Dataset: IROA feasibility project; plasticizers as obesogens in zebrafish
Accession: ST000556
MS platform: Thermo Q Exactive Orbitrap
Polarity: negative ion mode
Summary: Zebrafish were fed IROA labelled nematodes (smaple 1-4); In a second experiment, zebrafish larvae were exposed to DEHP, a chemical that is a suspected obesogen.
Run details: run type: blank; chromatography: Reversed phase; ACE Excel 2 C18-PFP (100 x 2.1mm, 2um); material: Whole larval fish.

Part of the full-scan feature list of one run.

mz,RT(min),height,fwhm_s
154.898,0.75,3.6e5,7
246.008,0.75,3.6e5,2
201.005,0.75,3.2e5,2
193.816,0.75,2.1e5,4
114.984,0.75,3.3e5,3
156.895,0.75,2.2e5,6
132.995,0.76,7.1e5,4
204.980,0.76,3.8e5,3
206.903,0.76,2.1e5,3
262.864,0.76,2.1e5,3
146.946,0.77,2.1e6,5
148.944,0.77,7.3e5,5
204.905,0.77,3.3e5,4
74.961,0.77,2.5e5,5
286.842,0.77,2.0e5,3
284.846,0.77,2.2e5,3
200.965,0.78,4.0e6,12
312.942,0.78,8.5e5,7
424.920,0.78,3.5e5,5
258.924,0.78,3.4e5,4
110.970,0.80,2.2e6,20
228.959,0.80,3.7e5,22
72.992,0.80,3.3e5,66
102.956,0.81,7.6e5,8
152.986,0.83,2.1e5,3
110.975,0.83,2.3e5,2
85.004,0.86,4.3e5,7
164.927,0.86,3.0e5,18
387.113,0.87,2.3e5,3
431.105,0.87,2.0e5,3
156.975,0.88,4.8e5,63
118.998,0.88,6.3e5,317
75.008,0.88,2.5e5,3
133.081,0.90,6.2e5,2
91.059,0.90,2.1e5,1
220.939,0.90,4.6e5,62
201.001,1.21,2.5e5,3
89.024,1.21,4.1e6,3
157.011,1.21,5.8e5,3
218.982,1.21,2.7e5,3
201.038,1.21,2.4e5,2
85.004,1.24,4.7e5,24
88.004,1.28,2.4e5,32
85.004,1.33,5.2e5,14
85.004,1.57,4.1e5,186
128.035,1.77,8.7e5,3
223.036,1.85,2.3e5,5
265.028,1.85,3.4e5,4
197.040,1.86,6.1e7,4
196.037,1.86,1.7e6,4
191.020,1.86,1.3e6,4
417.067,1.86,1.1e6,3
134.036,1.86,2.5e5,4
433.034,1.86,2.0e5,3
116.025,1.86,2.5e6,4
179.029,1.86,5.7e5,4
219.021,1.86,3.7e5,5
280.992,1.86,2.7e5,5
225.031,1.86,2.2e5,4
309.017,1.86,1.3e6,5
90.018,1.86,4.2e5,4
90.992,1.86,3.0e5,2
90.992,2.00,3.3e5,42
152.047,2.20,3.2e5,3
312.942,2.20,2.0e5,262
121.033,2.25,2.3e6,3
117.019,2.26,2.8e5,3
89.075,2.31,2.2e5,3
89.076,2.31,2.4e5,3
88.899,2.32,2.0e5,2
220.939,2.55,5.5e5,235
89.991,2.59,8.0e5,115
90.992,2.60,3.1e5,2
90.992,2.66,3.2e5,10
90.992,2.83,3.2e5,23
89.075,2.88,2.0e5,2
89.075,3.14,2.0e5,3
218.946,3.26,2.7e5,299
186.087,3.43,9.9e5,5
90.992,3.71,3.3e5,17
146.961,3.98,2.3e5,346
90.992,4.09,3.3e5,26
89.075,4.37,2.0e5,2
90.992,4.56,3.4e5,22
89.075,4.59,2.0e5,3
90.992,4.63,3.2e5,8
89.075,4.63,2.1e5,1
90.992,4.75,3.4e5,19
306.926,4.83,6.3e5,256
89.075,4.86,2.1e5,3
89.075,4.87,2.4e5,1
88.983,4.95,2.8e5,3
89.991,4.99,8.6e5,214
90.992,5.05,3.0e5,1
88.983,5.12,2.6e5,4
89.075,5.14,2.3e5,1
262.935,5.24,2.8e5,259
89.075,5.24,2.1e5,2
90.992,5.28,3.3e5,6
89.075,5.28,2.3e5,2
